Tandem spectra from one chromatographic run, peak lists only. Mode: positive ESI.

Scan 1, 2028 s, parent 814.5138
673.5783=999  796.6556=959  183.9799=255  390.3051=227  778.5900=192  655.6704=180  780.5961=160  629.6210=127  628.4965=96  341.3268=71  795.8469=70  755.6622=69  762.6664=60  674.6349=57  770.5950=49  714.6384=46

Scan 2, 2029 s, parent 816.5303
798.6604=999  675.6655=353  183.9989=176  780.7473=171  782.6931=128  716.6163=117  657.6570=111  639.6262=110  757.5599=91  407.3448=82  392.3517=74  676.5611=71  391.3661=68  784.6682=66  530.3633=46

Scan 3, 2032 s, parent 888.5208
184.0732=999  425.3261=232  341.3033=157  124.9995=51  617.4357=45

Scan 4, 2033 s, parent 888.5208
425.3874=999  870.6138=868  341.3175=448  829.6599=353  852.5690=331  747.5936=228  604.5534=218  801.4774=214  650.4977=135  722.5419=134  676.5197=134  566.4756=124  703.7505=122  465.4846=116  816.5391=114  505.4894=110  477.3831=108  439.4842=89  729.7435=82  764.5153=79  854.6458=78  627.7578=75  830.7025=74  828.5656=71  626.5727=70  724.6035=70  856.7659=69  628.6719=68

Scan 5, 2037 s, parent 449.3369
431.4495=999  391.2792=286  407.2420=181  207.2451=138  389.2645=129  351.3660=127  405.2190=126  295.3511=117  349.3495=108  430.4705=106  371.3233=93  374.3013=87  376.0391=81  427.2240=78  421.3139=75  311.0670=67  414.4854=66  194.1222=65  184.0928=65  297.2943=63  321.3508=60  99.0134=56  140.9528=52  324.2113=52  255.2728=48  165.0720=47  237.2795=44  408.0153=43

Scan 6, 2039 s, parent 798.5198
184.0732=999  407.2428=248  294.3154=118  185.0769=88  392.2924=79  315.1954=58  289.1800=48  389.2317=43  129.0546=42

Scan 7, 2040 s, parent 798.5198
780.6947=999  407.3210=507  392.3699=319  762.6751=187  657.6615=166  389.3090=97  184.0302=91  780.0433=91  613.6620=48  466.4096=47

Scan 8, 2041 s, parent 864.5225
846.6468=999  723.6651=871  439.5276=843  805.6614=641  479.4128=367  628.5616=360  580.5721=345  491.5365=307  485.5173=267  602.4964=248  646.6052=222  505.4876=220  679.7593=181  777.5879=154  562.5325=147  698.6594=145  632.5067=134  626.5536=126  623.5395=125  652.5904=124  804.6722=121  821.7572=117  533.5696=116  832.6339=114  732.6869=110  493.5059=100  657.5234=92  516.5527=91

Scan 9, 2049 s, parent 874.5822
856.6475=999  842.6343=195  702.6151=191  824.7927=147  756.5934=142  746.5115=142  838.7890=142  840.7411=126  184.0208=126  815.6446=124  857.7125=118  733.6995=106  688.5635=91  787.6274=91  689.7056=86  575.5807=82  506.3953=81  806.7490=78  814.7105=69  816.6713=67  392.2118=62  577.6140=61  800.6063=56  524.4216=53  601.6407=51  636.5543=47  622.4922=47  784.7797=45

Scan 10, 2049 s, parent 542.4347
341.3239=999  342.3270=868  340.3209=505  123.1167=396  284.2662=339  283.2629=258  124.1201=215  285.2692=214  102.0911=181  542.4308=66  103.0943=64  367.3399=53  368.3430=50

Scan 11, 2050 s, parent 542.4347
342.4055=999  341.3945=879  340.3878=425  525.5154=106  424.5221=48

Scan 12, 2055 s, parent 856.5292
838.6500=999  341.3422=685  715.6344=456  697.6278=439  822.7486=316  820.7268=301  425.3605=251  813.7098=211  804.6934=202  797.7420=200  548.5455=165  824.6884=157  681.7576=152  802.6657=147  671.7632=134  708.6282=132  796.7965=125  679.7086=118  795.7155=110  806.8524=108  184.0579=97  519.5910=89  748.6801=76  786.6720=71  503.5441=70  750.6996=68  788.7069=66  663.6578=65

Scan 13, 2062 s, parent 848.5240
184.0732=999  173.0808=325  392.2928=194  294.3154=130  341.3053=102  665.5120=86  225.1125=80  129.0544=77  201.0757=69  219.0857=62  151.1122=52  105.0694=45

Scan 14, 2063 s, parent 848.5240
392.2805=999  830.5943=780  707.6137=168  636.5627=117  789.6461=116  341.3008=104  610.5112=100  294.2932=76  682.4880=68  457.2536=65  812.5792=63  816.5924=63  564.3991=61  688.5718=61  575.5844=55  439.4562=54  364.1233=48  580.3931=47  616.4644=44  390.2741=43  630.6292=43  798.7159=41

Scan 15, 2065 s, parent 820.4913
184.0731=999  679.4901=272  637.4796=251  173.0808=92  777.4688=69  697.5018=62  761.4695=53

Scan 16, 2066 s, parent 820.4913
802.7072=999  761.6605=853  364.3003=563  777.6672=560  679.6753=470  184.0528=195  784.6898=172  697.6431=156  654.5694=141  536.5389=122  637.5723=120  760.9268=114  635.7813=105  582.4470=93  762.7502=92  722.7491=90  759.7011=68  776.7647=52  554.4165=45  788.8318=44  803.7178=43  720.7401=42  662.6868=41

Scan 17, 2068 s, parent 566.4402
425.4409=999  369.4436=786  548.5630=480  429.4896=262  549.4863=150  557.4138=90  531.6853=83  506.5732=64  426.5081=61  520.7385=60  197.9924=56  503.3210=55  210.1206=50  196.1191=46  523.4054=40

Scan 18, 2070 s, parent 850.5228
184.0732=999  665.5125=258  341.3046=181  131.0856=62  585.4531=52  117.0696=50  173.0813=48  168.1014=44  95.0853=43  752.5458=42  145.1008=40

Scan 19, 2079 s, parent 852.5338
667.6727=999  834.6116=284  627.6685=165  793.7118=125  852.5233=74  820.5987=64  692.5938=63  587.5997=60  711.5365=60  666.7795=50  729.4718=47  754.7761=44

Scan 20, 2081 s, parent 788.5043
184.0207=999  364.2980=995  603.6674=817  770.5626=815  647.6281=636  616.5284=332  598.5415=326  729.7046=264  253.1200=209  425.3420=200  475.5317=196  628.5023=187  756.7095=185  642.5445=159  265.2149=156  279.3022=131  548.4216=122  416.2228=109  307.1993=102  407.3174=96  266.2095=96  610.6262=96  434.2658=94  388.2355=83  503.4381=79  646.9454=77  376.2344=71  602.7228=71

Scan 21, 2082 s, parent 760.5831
183.9741=999  742.5454=190  494.2819=76  619.6142=49  662.6661=48

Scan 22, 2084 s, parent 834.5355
649.6104=999  816.6833=386  693.7209=274  800.6271=238  747.6746=161  675.5751=154  775.6650=138  341.3797=133  802.5524=118  798.6625=108  736.7521=96  184.0114=88  784.6929=83  342.3806=80  782.6267=78  519.4909=72  684.5695=67  507.4898=66  641.5450=60  692.9209=60  702.6187=58  365.3123=56  667.7049=56  659.6750=53  791.6138=52  495.5527=50  343.3107=50  644.5269=49

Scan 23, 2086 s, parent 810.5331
625.5872=999  650.4285=330  664.4874=193  751.5870=159  710.5351=145  183.9474=144  792.5121=128  778.5606=119  341.3563=104  669.6526=91  750.6128=86  439.3379=60  372.2824=59

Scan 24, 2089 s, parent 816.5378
184.0732=999  294.3154=240  392.2922=130  373.2372=96  299.2002=82  189.1273=66  185.0771=52  129.0546=51  105.0697=51  149.0962=50  147.0805=46  337.1641=46  391.2484=46  341.3047=44  307.2995=43

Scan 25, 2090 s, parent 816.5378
798.6303=999  782.6624=895  392.3796=540  675.6577=275  780.6448=272  764.7041=176  548.3189=158  407.3078=155  184.0162=134  307.2394=130  373.2572=126  642.4344=119  657.6640=92  530.3397=87  676.5592=87  425.4011=80  389.3204=78  639.6989=75  762.7087=70  478.2817=67  460.3007=61  391.3390=61  371.2571=61  757.7356=60  296.0784=60  680.5498=59  416.3062=57  289.2302=55

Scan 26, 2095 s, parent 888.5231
425.4001=999  870.6740=783  341.3390=744  566.4927=182  612.4454=139  604.5397=108  747.7205=98  628.7481=84  722.4714=80  439.3994=76  829.7054=74  703.7404=63  471.3710=59  801.7238=59  548.4915=58  603.7303=46  828.7430=46  729.6967=43  650.5000=42  675.6133=41  310.3485=41

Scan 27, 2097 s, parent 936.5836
918.7393=999  919.5562=388  876.6077=353  776.6011=351  904.7371=259  877.9113=207  527.5247=181  927.5730=181  902.6181=175  878.7352=173  845.8615=171  905.6157=146  921.3486=146  825.7252=139  860.7311=131  467.4659=127  727.5455=124  618.2657=123  795.7704=123  900.7209=122  507.5545=118  742.7830=116  789.6328=114  578.4126=111  838.8163=106  704.5351=106  714.7285=105  718.7195=105

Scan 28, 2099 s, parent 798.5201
184.0732=999  407.2427=176  294.3155=109  315.1958=74  392.2923=59  185.0768=58  289.1796=46  217.1222=46

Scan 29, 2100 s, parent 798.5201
780.6432=999  407.2847=523  392.3142=307  657.6207=234  762.6385=197  184.0071=128  389.2753=103  698.5721=90  779.8271=82  738.6196=73  739.6170=54  558.4620=45  315.2730=43

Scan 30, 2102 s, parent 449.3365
389.4229=999  295.2949=712  393.2885=607  419.9627=472  422.9739=342  391.4789=333  238.2234=312  308.1740=298  433.2865=297  413.4822=294  123.0913=290  408.2563=288  410.4958=280  365.4297=269  382.1985=258  319.3841=254  179.1485=249  428.9520=234  315.3104=233  253.2011=230  440.9872=220  353.3426=212  250.2780=205  142.1554=179  338.2550=170  193.0873=166  220.0956=138  280.3332=132

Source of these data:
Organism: Papio anubis
Mass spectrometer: LTQ Orbitrap Velos (Thermo Scientific)
Material: fetal cardiac tissue
Title: MetaboLights MTBLS426 - GNPS Sexual dimorphism in the fetal cardiac response to maternal nutrient restriction.
Repository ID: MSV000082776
